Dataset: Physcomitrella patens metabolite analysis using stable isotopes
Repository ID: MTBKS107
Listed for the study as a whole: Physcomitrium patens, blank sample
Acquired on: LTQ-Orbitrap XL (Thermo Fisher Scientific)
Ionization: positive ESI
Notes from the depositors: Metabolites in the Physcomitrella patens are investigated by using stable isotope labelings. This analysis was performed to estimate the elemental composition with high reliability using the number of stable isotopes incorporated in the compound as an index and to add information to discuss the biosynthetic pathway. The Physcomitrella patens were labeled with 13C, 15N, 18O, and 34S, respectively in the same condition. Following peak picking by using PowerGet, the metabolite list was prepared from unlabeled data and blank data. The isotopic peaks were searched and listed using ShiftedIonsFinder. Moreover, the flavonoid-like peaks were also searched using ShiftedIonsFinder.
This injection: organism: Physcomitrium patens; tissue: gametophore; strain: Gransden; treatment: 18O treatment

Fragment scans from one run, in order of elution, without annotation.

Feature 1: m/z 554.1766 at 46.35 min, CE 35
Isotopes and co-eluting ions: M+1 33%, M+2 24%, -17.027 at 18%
strong (>30%): 371.046 536.302
medium (5-30%): 199.206 518.633 535.500
weak (<5%): 355.125 388.198 472.897 521.363 523.405

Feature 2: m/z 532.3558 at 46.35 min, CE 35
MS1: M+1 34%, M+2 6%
strong (>30%): 431.172 487.140
weak (<5%): 375.287

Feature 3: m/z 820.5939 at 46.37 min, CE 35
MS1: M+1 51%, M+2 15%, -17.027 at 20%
strong (>30%): 641.464
medium (5-30%): 623.571 785.272
weak (<5%): 361.364 802.922

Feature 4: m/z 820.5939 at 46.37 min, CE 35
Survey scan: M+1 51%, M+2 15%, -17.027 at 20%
strong (>30%): 337.353 338.376 642.562
medium (5-30%): 603.611 614.089 623.332 624.586 641.797 786.192 803.396

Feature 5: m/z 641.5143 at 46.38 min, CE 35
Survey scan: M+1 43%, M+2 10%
strong (>30%): 549.506 623.499
medium (5-30%): 285.258 287.260 337.349 339.391 531.489 557.415 567.544 605.486

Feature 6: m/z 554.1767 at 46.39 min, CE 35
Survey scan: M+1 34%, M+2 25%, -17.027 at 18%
strong (>30%): 371.005 536.113
medium (5-30%): 355.140 518.988 535.044
weak (<5%): 491.112 518.022 537.102

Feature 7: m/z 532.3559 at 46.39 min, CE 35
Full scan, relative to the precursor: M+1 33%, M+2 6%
strong (>30%): 431.242 487.127
medium (5-30%): 375.264

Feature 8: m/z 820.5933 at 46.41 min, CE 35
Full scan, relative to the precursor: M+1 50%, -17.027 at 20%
strong (>30%): 337.310 641.505
medium (5-30%): 361.393 623.450 785.515

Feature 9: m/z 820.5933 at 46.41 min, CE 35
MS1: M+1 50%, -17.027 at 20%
strong (>30%): 337.289 642.389
medium (5-30%): 498.348 500.947 503.416 561.480 593.452 624.638 639.207 786.091

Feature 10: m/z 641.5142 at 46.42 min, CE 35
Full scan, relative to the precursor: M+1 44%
strong (>30%): 549.485 623.447
medium (5-30%): 285.305 287.341 337.316 339.289 531.490 557.579 567.593
weak (<5%): 543.499

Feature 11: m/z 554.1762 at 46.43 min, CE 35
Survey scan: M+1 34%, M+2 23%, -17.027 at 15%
strong (>30%): 371.004 536.286
medium (5-30%): 311.291 517.992 518.857 535.247
weak (<5%): 355.155 496.475

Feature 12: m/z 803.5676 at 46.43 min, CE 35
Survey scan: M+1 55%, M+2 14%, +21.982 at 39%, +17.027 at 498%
strong (>30%): 641.487 767.379 785.372
medium (5-30%): 598.647 662.516 680.736 683.490 725.778 749.672 760.600
